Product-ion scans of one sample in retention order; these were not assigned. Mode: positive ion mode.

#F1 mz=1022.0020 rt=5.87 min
115.084=11.4
136.078=12.2
143.078=19.6
145.096=11.6
155.082=13.8
171.109=29.7
173.091=38.1
183.074=72.0
195.073=14.0
199.105=14.7
201.086=100.0
213.086=32.1
231.096=11.1
256.124=10.9
258.107=14.3
272.124=20.7
284.124=16.1
302.133=15.2
310.138=13.9
330.128=52.3
331.133=17.0
343.156=14.1
387.151=12.5
413.165=81.5
414.167=23.9
431.174=48.2
432.175=18.6
454.193=15.6
466.196=12.6
484.203=86.5
485.207=14.0
502.214=24.1
571.230=17.8
589.243=11.1
590.252=10.9
628.254=21.2

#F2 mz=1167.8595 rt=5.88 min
102.056=14.2
136.079=13.2
171.111=14.5
173.090=16.3
183.075=36.2
201.086=86.7
201.121=12.9
212.110=11.4
213.090=20.7
231.095=11.0
256.126=14.7
284.124=26.3
302.132=31.6
328.146=14.4
330.129=59.4
331.133=11.3
343.157=13.3
355.157=11.5
373.168=10.4
385.167=11.8
387.148=13.3
395.160=11.1
413.163=100.0
414.170=19.8
431.174=60.0
443.171=14.2
460.201=10.2
472.202=15.0
484.202=88.2
485.206=21.6
502.212=29.1
503.215=11.0
571.238=14.1
589.241=20.0
590.248=10.4
628.258=18.4

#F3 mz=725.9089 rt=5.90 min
110.071=17.3
120.079=27.3
129.100=30.3
136.075=14.0
159.114=27.5
169.097=12.8
170.102=11.7
181.106=21.7
185.164=100.0
186.167=17.5
187.110=11.7
199.108=12.6
209.103=13.4
213.158=22.7
215.143=14.0
223.153=15.1
240.126=14.5
251.149=15.9
259.181=12.9
261.159=14.0
268.165=12.4
271.146=15.8
277.110=11.6
286.173=13.5
296.193=19.0
314.204=19.5
393.223=19.3
402.228=12.6
444.254=14.0
445.210=15.9
466.267=18.8
494.268=15.7
524.236=15.8
607.352=21.9
659.947=12.6
665.353=17.9

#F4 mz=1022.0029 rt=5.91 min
102.054=16.0
127.086=28.4
129.101=17.1
136.074=23.8
143.081=28.2
143.118=15.8
155.081=17.8
173.091=36.6
183.076=67.2
185.128=17.9
199.106=15.9
201.085=100.0
203.099=21.8
213.086=36.3
229.125=16.0
231.097=17.5
256.125=18.9
260.124=19.2
272.124=25.7
284.124=43.1
299.131=16.6
302.134=30.4
310.141=16.9
329.144=20.3
330.130=85.4
395.159=18.1
413.166=77.4
414.167=27.5
431.176=81.3
472.198=18.7
484.201=91.6
485.206=43.8
502.212=42.7
571.239=17.9
589.247=31.0
628.256=22.1

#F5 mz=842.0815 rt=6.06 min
101.074=25.5
103.053=21.3
110.070=17.3
120.082=40.0
129.102=100.0
130.067=27.6
132.076=15.6
136.076=45.2
141.102=23.7
159.090=40.6
185.087=16.6
186.092=14.7
187.094=16.3
195.109=21.8
212.107=22.5
213.088=15.2
213.125=22.9
224.117=14.6
226.116=19.1
236.099=17.3
249.126=17.2
261.159=17.0
275.205=15.9
286.145=16.5
288.131=17.2
301.149=15.4
318.137=18.2
359.149=16.5
415.240=15.9
481.722=15.4
598.307=16.6
605.333=19.6
678.256=15.8
688.287=16.3
696.842=17.8
713.464=19.4

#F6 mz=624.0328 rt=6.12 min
393.970=3.1
477.988=5.0
540.005=10.9
558.014=3.9
622.029=100.0

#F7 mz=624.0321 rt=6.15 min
393.970=3.5
455.985=3.1
477.988=5.7
540.005=12.5
558.015=5.1
622.029=100.0

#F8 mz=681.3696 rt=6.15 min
110.070=14.9
120.080=24.3
129.102=12.6
132.102=8.7
136.081=16.9
141.104=18.6
154.102=11.7
159.090=21.4
159.111=23.5
169.094=11.4
170.066=12.2
173.127=19.2
181.110=25.2
185.124=9.3
192.077=25.1
209.102=100.0
216.104=9.3
229.124=8.4
240.135=13.3
249.122=12.0
257.140=8.6
260.128=9.0
298.141=15.8
305.178=9.3
308.169=9.1
322.186=35.3
323.184=16.5
358.172=9.0
448.260=11.7
500.714=8.6
516.285=9.2
524.254=8.6
528.240=11.4
563.295=10.1
622.029=17.0
679.655=8.7

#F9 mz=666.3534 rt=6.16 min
120.081=11.2
127.083=5.1
153.070=6.2
162.208=5.1
169.136=5.4
185.127=4.8
215.102=4.8
229.117=4.7
233.161=4.7
252.154=9.2
255.207=4.7
311.128=5.5
312.149=4.9
349.165=6.0
386.194=5.8
411.209=4.8
432.179=5.0
452.233=5.0
476.423=4.7
477.986=7.1
489.198=5.5
534.808=5.0
536.791=5.2
537.234=4.7
540.003=8.8
541.342=4.7
562.005=5.3
567.295=6.1
603.989=5.3
616.305=5.7
617.315=4.7
622.028=100.0
623.022=23.3
624.036=6.6
655.787=4.8
657.498=5.1

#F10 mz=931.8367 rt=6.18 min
101.068=8.8
110.070=29.9
120.079=39.0
129.101=16.4
136.076=17.0
141.101=9.8
159.088=10.8
166.082=10.5
169.097=10.0
173.127=16.3
185.093=8.5
223.116=8.5
226.118=8.5
231.093=8.9
231.166=9.3
237.124=11.0
251.150=11.8
252.143=9.7
256.126=10.5
268.164=12.8
280.139=100.0
281.142=14.6
292.073=9.6
305.097=11.7
316.153=9.6
322.180=13.2
365.226=15.9
393.221=49.3
394.232=10.1
408.109=13.5
465.128=16.3
672.847=11.9
727.337=10.5
731.373=10.4
804.392=8.8
931.825=9.7

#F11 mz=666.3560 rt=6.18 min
102.056=7.6
110.074=4.6
120.078=5.5
129.102=17.2
136.072=8.1
139.030=4.8
140.068=4.4
167.123=4.2
168.103=4.8
178.112=4.6
207.164=4.2
214.128=4.7
244.131=4.6
251.147=7.6
258.228=4.2
275.138=6.9
280.186=4.6
297.110=4.6
300.174=4.9
333.939=4.4
361.104=4.5
379.710=4.4
405.192=4.4
423.242=4.7
454.248=5.2
497.924=4.6
512.939=4.7
532.778=4.4
540.002=11.5
541.003=6.5
543.981=4.6
550.818=4.4
558.018=4.7
621.811=4.6
622.026=100.0
623.026=14.9

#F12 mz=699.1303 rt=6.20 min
110.071=53.6
120.079=28.8
121.083=7.5
129.101=7.6
130.063=7.7
132.100=17.2
159.112=7.4
167.118=8.2
169.096=25.2
170.102=9.3
173.124=9.8
195.114=7.8
209.101=21.9
223.152=11.7
231.168=9.9
234.133=9.1
237.135=12.5
249.123=13.2
251.147=10.1
254.149=9.6
261.153=10.9
262.130=18.3
280.140=100.0
281.139=6.9
298.140=10.6
304.172=7.4
342.146=8.3
344.162=10.0
360.153=8.2
365.226=15.0
393.223=43.9
394.221=8.4
445.205=7.3
471.259=7.4
490.272=7.0
518.273=7.0

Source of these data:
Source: Homo sapiens
Acquired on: maXis
Sample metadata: material: gastrointestinal mucosal biopsy or stool; method: aqueous extract, maXis
Title: Human dataset
